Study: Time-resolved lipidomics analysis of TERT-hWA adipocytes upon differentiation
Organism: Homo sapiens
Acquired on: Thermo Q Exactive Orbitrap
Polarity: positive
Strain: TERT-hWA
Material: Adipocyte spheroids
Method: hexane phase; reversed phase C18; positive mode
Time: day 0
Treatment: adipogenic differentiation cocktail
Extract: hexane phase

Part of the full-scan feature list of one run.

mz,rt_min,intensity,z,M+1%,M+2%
646.615,13.98,7.6e4,-,-,-
538.165,13.98,5.2e4,-,-,-
261.131,13.98,4.4e4,-,-,-
322.223,13.98,4.2e4,-,-,-
297.169,13.98,4.0e4,-,-,-
352.984,14.03,3.6e4,-,-,-
326.269,14.07,4.2e4,-,-,-
797.628,14.11,1.9e5,1,55,-
792.672,14.11,1.7e5,1,54,-
804.594,14.11,1.3e5,1,63,-
781.518,14.11,9.2e4,-,-,-
813.601,14.11,5.6e4,-,-,-
384.348,14.11,4.1e4,-,-,-
271.227,14.11,3.6e4,-,-,-
300.254,14.11,3.4e4,-,-,-
672.527,14.16,4.0e4,-,-,-
480.158,14.16,3.6e4,-,-,-
255.122,14.16,3.6e4,-,-,-
1032.775,14.16,3.4e4,-,-,-
771.612,14.21,5.5e4,-,-,-
766.657,14.21,4.5e4,-,-,-
312.253,14.21,3.7e4,-,-,-
335.175,14.25,4.9e4,-,-,-
257.100,14.25,4.8e4,-,-,-
797.515,14.29,6.8e4,-,-,-
455.314,14.29,4.4e4,-,-,-
330.170,14.29,4.2e4,-,-,-
783.533,14.34,1.3e5,-,-,-
616.565,14.34,9.6e4,-,-,-
800.513,14.34,4.2e4,-,-,-
845.801,14.34,4.1e4,-,-,-
326.254,14.34,3.9e4,-,-,-
317.115,14.39,2.0e5,-,-,-
594.583,14.39,9.4e4,-,-,-
300.181,14.39,5.1e4,-,-,-
470.246,14.39,4.5e4,-,-,-
336.238,14.39,3.6e4,-,-,-
702.537,14.43,4.5e4,-,-,-
274.171,14.43,4.0e4,-,-,-
328.321,14.43,3.7e4,-,-,-
572.505,14.47,9.3e4,-,-,-
565.404,14.47,7.5e4,-,-,-
271.190,14.47,4.4e4,-,-,-
273.139,14.47,3.9e4,-,-,-
276.119,14.47,3.7e4,-,-,-
544.474,14.52,2.1e5,1,34,-
346.223,14.52,6.9e4,-,-,-
389.346,14.56,4.6e4,-,-,-
529.463,14.61,1.2e5,-,-,-
288.217,14.61,5.5e4,-,-,-
276.181,14.61,3.9e4,-,-,-
320.243,14.61,3.9e4,-,-,-
698.792,14.61,3.5e4,-,-,-
896.620,14.65,1.9e5,1,66,-
889.518,14.65,1.3e5,-,-,-
784.645,14.65,9.3e4,-,-,-
352.984,14.65,3.8e4,-,-,-
278.132,14.65,3.8e4,-,-,-
851.561,14.70,1.5e5,-,-,-
304.212,14.70,3.9e4,-,-,-
309.284,14.70,3.7e4,-,-,-
798.628,14.75,7.4e4,-,-,-
792.594,14.79,1.4e5,1,80,-
672.526,14.79,4.3e4,-,-,-
327.382,14.79,4.2e4,-,-,-
888.767,14.79,4.2e4,-,-,-
346.032,14.83,3.6e4,-,-,-
286.202,14.88,4.8e4,-,-,-
480.159,14.88,3.8e4,-,-,-
630.806,14.92,3.7e4,-,-,-
606.788,14.97,4.8e4,-,-,-
635.881,14.97,4.5e4,-,-,-
421.889,14.97,4.1e4,-,-,-
563.822,14.97,3.8e4,-,-,-
800.306,15.01,8.9e4,-,-,-
674.776,15.01,4.7e4,-,-,-
672.778,15.01,3.9e4,-,-,-
645.544,15.06,2.0e5,1,44,-
640.589,15.06,1.2e5,-,-,-
694.720,15.06,7.9e4,-,-,-
631.555,15.06,6.1e4,-,-,-
717.453,15.10,7.2e4,-,-,-
420.969,15.10,4.6e4,-,-,-
293.136,15.10,4.2e4,-,-,-
381.341,15.10,3.9e4,-,-,-
619.528,15.19,1.9e5,1,40,-
355.282,15.19,4.4e4,-,-,-
286.274,15.19,3.8e4,-,-,-
393.289,15.24,6.7e4,-,-,-
304.212,15.24,4.8e4,-,-,-
849.547,15.28,1.8e5,1,55,-
367.227,15.28,1.7e5,-,-,-
562.521,15.28,1.4e5,-,-,-
772.646,15.28,9.7e4,-,-,-
950.667,15.28,9.4e4,-,-,-
927.592,15.28,6.7e4,-,-,-
420.260,15.28,4.2e4,-,-,-
322.296,15.28,3.9e4,-,-,-
258.207,15.28,3.8e4,-,-,-
489.395,15.33,7.5e4,-,-,-
427.847,15.33,4.4e4,-,-,-
276.181,15.33,4.3e4,-,-,-
352.234,15.37,4.7e4,-,-,-
260.194,15.37,4.3e4,-,-,-
563.822,15.37,3.8e4,-,-,-
593.434,15.42,1.4e5,-,-,-
600.536,15.42,7.7e4,-,-,-
529.463,15.42,6.5e4,-,-,-
322.223,15.42,4.9e4,-,-,-
613.184,15.46,4.7e4,-,-,-
536.879,15.51,3.9e4,-,-,-
268.155,15.55,6.1e4,-,-,-
799.644,15.55,4.9e4,-,-,-
799.508,15.59,1.5e5,1,50,-
806.610,15.59,7.0e4,-,-,-
402.358,15.59,5.4e4,-,-,-
338.269,15.59,4.7e4,-,-,-
320.244,15.59,4.2e4,-,-,-
350.218,15.59,4.0e4,-,-,-
635.880,15.64,4.5e4,-,-,-
258.170,15.68,5.1e4,-,-,-
480.159,15.68,4.9e4,-,-,-
628.376,15.73,8.1e4,-,-,-
306.192,15.73,4.8e4,-,-,-
506.422,15.77,6.3e4,-,-,-
489.395,15.82,1.4e5,-,-,-
490.402,15.82,1.1e5,-,-,-
255.121,15.82,4.6e4,-,-,-
888.766,15.82,4.5e4,-,-,-
353.158,15.86,4.0e4,-,-,-
562.818,15.86,3.6e4,-,-,-
826.657,15.91,1.9e5,1,65,-
819.555,15.91,1.3e5,1,65,-
781.598,15.91,8.0e4,-,-,-
253.216,15.91,4.7e4,-,-,-
383.169,15.91,4.7e4,-,-,-
481.332,15.95,1.5e5,-,-,-
789.580,15.95,1.4e5,-,-,-
295.116,15.95,5.1e4,-,-,-
479.394,15.95,3.6e4,-,-,-
439.873,15.95,3.6e4,-,-,-
283.190,16.00,4.9e4,-,-,-
332.280,16.04,9.3e4,-,-,-
761.607,16.04,7.7e4,-,-,-
393.288,16.04,5.2e4,-,-,-
702.537,16.04,4.9e4,-,-,-
476.905,16.04,4.1e4,-,-,-
806.610,16.09,1.2e5,1,58,-
954.757,16.09,4.8e4,-,-,-
278.132,16.09,4.0e4,-,-,-
285.169,16.09,3.5e4,-,-,-
562.521,16.13,3.7e4,-,-,-
269.075,16.18,5.3e4,-,-,-
381.341,16.18,4.5e4,-,-,-
674.776,16.18,4.3e4,-,-,-
639.661,16.18,4.2e4,-,-,-
341.194,16.18,4.1e4,-,-,-
277.178,16.18,4.0e4,-,-,-
693.837,16.18,3.9e4,-,-,-
375.215,16.18,3.8e4,-,-,-
635.880,16.22,4.6e4,-,-,-
305.253,16.22,3.6e4,-,-,-
834.641,16.26,1.8e5,1,59,-
839.596,16.26,1.3e5,-,-,-
855.570,16.26,1.2e5,-,-,-
563.822,16.26,4.3e4,-,-,-
310.223,16.26,4.3e4,-,-,-
448.351,16.31,4.3e4,-,-,-
658.612,16.35,1.6e5,-,-,-
636.630,16.35,1.1e5,-,-,-
489.877,16.35,4.1e4,-,-,-
889.576,16.40,8.5e4,-,-,-
604.791,16.40,4.8e4,-,-,-
688.522,16.40,3.9e4,-,-,-
448.291,16.40,3.9e4,-,-,-
384.348,16.40,3.8e4,-,-,-
685.518,16.44,1.7e5,1,40,-
692.620,16.44,1.3e5,-,-,-
884.620,16.44,1.1e5,-,-,-
391.108,16.44,8.5e4,-,-,-
545.458,16.49,7.9e4,-,-,-
938.631,16.49,6.9e4,-,-,-
271.033,16.49,6.5e4,-,-,-
409.272,16.49,5.7e4,-,-,-
954.756,16.49,4.7e4,-,-,-
353.158,16.49,4.5e4,-,-,-
421.889,16.53,5.4e4,-,-,-
281.136,16.53,4.9e4,-,-,-
647.560,16.57,1.5e5,1,49,-
642.604,16.57,7.4e4,-,-,-
283.116,16.57,5.5e4,-,-,-
455.314,16.57,5.0e4,-,-,-
271.227,16.57,3.9e4,-,-,-
442.302,16.66,8.1e4,-,-,-
513.372,16.66,4.4e4,-,-,-
255.121,16.71,4.3e4,-,-,-
304.212,16.71,3.9e4,-,-,-
562.521,16.71,3.7e4,-,-,-
346.032,16.75,3.8e4,-,-,-
420.260,16.75,3.8e4,-,-,-
469.330,16.80,9.2e4,-,-,-
366.264,16.80,5.3e4,-,-,-
672.778,16.80,4.4e4,-,-,-
538.164,16.80,4.1e4,-,-,-
337.163,16.80,3.7e4,-,-,-
343.173,16.84,5.4e4,-,-,-
702.537,16.84,5.1e4,-,-,-
399.200,16.84,3.7e4,-,-,-
285.243,16.89,3.7e4,-,-,-
601.472,16.89,3.6e4,-,-,-
920.313,16.93,1.9e5,1,86,69
632.634,16.93,1.1e5,-,-,-
429.320,16.93,4.5e4,-,-,-
383.169,16.93,4.0e4,-,-,-
732.618,16.98,1.4e5,-,-,-
688.601,16.98,9.4e4,-,-,-
753.547,16.98,6.7e4,-,-,-
397.184,16.98,4.7e4,-,-,-
319.284,16.98,3.4e4,-,-,-
737.574,17.02,2.0e5,1,50,-
567.322,17.02,8.6e4,-,-,-
479.394,17.02,3.7e4,-,-,-
481.285,17.07,1.0e5,-,-,-
273.139,17.07,5.3e4,-,-,-
326.254,17.11,4.5e4,-,-,-
322.223,17.11,4.3e4,-,-,-
721.578,17.16,7.9e4,-,-,-
699.597,17.16,7.9e4,-,-,-
355.282,17.16,6.0e4,-,-,-
252.217,17.16,5.2e4,-,-,-
277.178,17.16,4.1e4,-,-,-
750.640,17.20,1.8e5,-,-,-
1042.751,17.20,1.5e5,1,84,-
968.714,17.20,1.1e5,1,96,-
1030.714,17.20,1.0e5,1,85,-
845.801,17.20,5.0e4,-,-,-
352.234,17.20,4.4e4,-,-,-
311.221,17.20,4.2e4,-,-,-
556.944,17.20,4.0e4,-,-,-
946.585,17.24,8.1e4,-,-,-
388.255,17.24,6.1e4,-,-,-
830.808,17.24,5.6e4,-,-,-
613.184,17.24,5.2e4,-,-,-
368.292,17.24,3.8e4,-,-,-
327.382,17.29,5.0e4,-,-,-
368.426,17.29,4.7e4,-,-,-
888.768,17.29,4.6e4,-,-,-
735.629,17.33,1.9e5,1,48,-
393.288,17.33,8.1e4,-,-,-
773.583,17.33,6.6e4,-,-,-
601.472,17.33,4.6e4,-,-,-
379.253,17.33,4.2e4,-,-,-
563.370,17.33,3.8e4,-,-,-
924.651,17.38,1.3e5,1,80,-
1012.695,17.38,8.9e4,-,-,-
945.581,17.38,7.9e4,-,-,-
335.175,17.38,6.0e4,-,-,-
448.350,17.38,3.8e4,-,-,-
300.254,17.38,3.7e4,-,-,-
929.607,17.42,1.8e5,1,85,-
427.246,17.47,4.6e4,-,-,-
304.212,17.47,4.2e4,-,-,-
285.169,17.47,4.0e4,-,-,-
274.171,17.51,5.4e4,-,-,-
429.320,17.51,5.1e4,-,-,-
1042.800,17.51,3.6e4,-,-,-
987.685,17.55,1.1e5,1,70,-
397.184,17.60,4.6e4,-,-,-
455.314,17.64,5.1e4,-,-,-
880.719,17.69,2.2e5,1,67,-
346.032,17.69,4.3e4,-,-,-
399.200,17.69,3.9e4,-,-,-
571.437,17.73,5.7e4,-,-,-
672.778,17.73,5.0e4,-,-,-
672.527,17.73,4.2e4,-,-,-
1072.741,17.78,7.1e4,1,67,-
385.154,17.78,6.5e4,-,-,-
278.132,17.78,5.3e4,-,-,-
375.214,17.78,4.7e4,-,-,-
353.194,17.78,4.3e4,-,-,-
338.232,17.78,4.0e4,-,-,-
279.180,17.82,4.7e4,-,-,-
336.239,17.82,4.0e4,-,-,-
274.189,17.82,3.9e4,-,-,-
258.207,17.87,4.1e4,-,-,-
399.250,17.91,6.0e4,-,-,-
277.178,17.91,4.7e4,-,-,-
606.788,17.91,4.4e4,-,-,-
431.239,17.91,4.0e4,-,-,-
625.850,17.96,3.9e4,-,-,-
385.236,18.00,7.5e4,-,-,-
315.150,18.00,4.5e4,-,-,-
855.831,18.00,4.3e4,-,-,-
399.179,18.05,5.9e4,-,-,-
604.791,18.05,4.7e4,-,-,-
421.889,18.05,4.2e4,-,-,-
984.744,18.09,1.5e5,1,72,-
1003.659,18.09,5.4e4,-,-,-
352.103,18.14,5.7e4,-,-,-
348.202,18.18,4.3e4,-,-,-
383.169,18.22,4.9e4,-,-,-
253.105,18.22,4.0e4,-,-,-
319.285,18.22,3.9e4,-,-,-
353.158,18.27,5.4e4,-,-,-
563.822,18.27,4.6e4,-,-,-
334.223,18.31,5.0e4,-,-,-
316.212,18.31,5.0e4,-,-,-
557.864,18.31,4.3e4,-,-,-
626.213,18.40,5.7e4,-,-,-
489.877,18.40,4.8e4,-,-,-
601.473,18.40,4.3e4,-,-,-
300.181,18.40,4.2e4,-,-,-
560.424,18.40,4.1e4,-,-,-
448.292,18.40,3.9e4,-,-,-
394.302,18.45,9.5e4,-,-,-
306.192,18.45,5.2e4,-,-,-
1011.763,18.45,4.8e4,-,-,-
582.863,18.45,4.5e4,-,-,-
304.212,18.45,4.5e4,-,-,-
674.775,18.45,4.3e4,-,-,-
344.035,18.45,4.1e4,-,-,-
298.246,18.45,4.1e4,-,-,-
420.260,18.49,4.7e4,-,-,-
672.778,18.49,3.8e4,-,-,-
625.850,18.54,4.6e4,-,-,-
337.163,18.54,4.4e4,-,-,-
311.220,18.54,4.4e4,-,-,-
406.330,18.54,4.2e4,-,-,-
427.246,18.54,4.0e4,-,-,-
321.241,18.54,3.9e4,-,-,-
1010.761,18.58,6.0e4,-,-,-
1003.659,18.58,4.9e4,-,-,-
272.259,18.58,4.8e4,-,-,-
913.788,18.58,4.7e4,-,-,-
321.206,18.58,4.7e4,-,-,-
289.141,18.58,4.7e4,-,-,-
265.105,18.58,4.1e4,-,-,-
258.207,18.58,4.1e4,-,-,-
309.131,18.63,7.1e4,-,-,-
318.119,18.63,4.1e4,-,-,-
431.238,18.63,4.0e4,-,-,-
740.677,18.67,8.2e4,-,-,-
269.075,18.67,5.5e4,-,-,-
272.942,18.67,5.1e4,-,-,-
293.210,18.67,4.7e4,-,-,-
305.245,18.72,5.6e4,-,-,-
745.633,18.72,5.3e4,-,-,-
464.294,18.72,4.4e4,-,-,-
379.253,18.72,4.3e4,-,-,-
348.202,18.72,4.0e4,-,-,-
346.032,18.76,5.1e4,-,-,-
901.726,18.76,5.0e4,-,-,-
613.184,18.76,4.3e4,-,-,-
319.285,18.76,4.2e4,-,-,-
448.351,18.80,5.0e4,-,-,-
399.200,18.80,4.9e4,-,-,-
315.150,18.80,4.8e4,-,-,-
797.664,18.80,4.7e4,-,-,-
954.756,18.85,5.3e4,-,-,-
286.202,18.85,4.6e4,-,-,-
792.709,18.85,4.5e4,-,-,-
702.537,18.89,5.4e4,-,-,-
381.341,18.89,5.3e4,-,-,-
377.269,18.89,4.4e4,-,-,-
327.382,18.89,4.4e4,-,-,-
338.232,18.89,4.3e4,-,-,-
987.684,18.94,2.1e5,1,72,-
1003.659,18.94,1.3e5,1,74,-
1010.760,18.94,9.2e4,-,-,-
279.121,18.94,4.4e4,-,-,-
834.241,18.94,4.2e4,-,-,-
462.147,18.98,6.2e4,-,-,-
317.136,18.98,6.0e4,-,-,-
368.425,18.98,4.4e4,-,-,-
870.752,19.03,5.9e4,-,-,-
285.169,19.03,4.9e4,-,-,-
990.756,19.07,9.6e4,-,-,-
562.520,19.07,4.4e4,-,-,-
358.854,19.07,4.3e4,-,-,-
350.218,19.07,4.2e4,-,-,-
274.189,19.07,4.2e4,-,-,-
297.131,19.11,6.6e4,-,-,-
635.880,19.11,5.2e4,-,-,-
888.767,19.11,5.2e4,-,-,-
606.788,19.16,4.5e4,-,-,-
975.721,19.20,1.7e5,1,67,-
1156.834,19.20,1.5e5,1,81,35
378.901,19.20,8.8e4,-,-,-
321.206,19.20,5.4e4,-,-,-
495.834,19.20,5.0e4,-,-,-
439.872,19.20,4.7e4,-,-,-
421.889,19.20,4.4e4,-,-,-
492.442,19.20,4.4e4,-,-,-
402.358,19.25,4.7e4,-,-,-
1149.732,19.29,1.6e5,1,87,55
1133.759,19.29,1.4e5,1,91,-
253.105,19.29,4.4e4,-,-,-
310.223,19.34,5.4e4,-,-,-
845.801,19.34,5.2e4,-,-,-
268.155,19.34,5.0e4,-,-,-
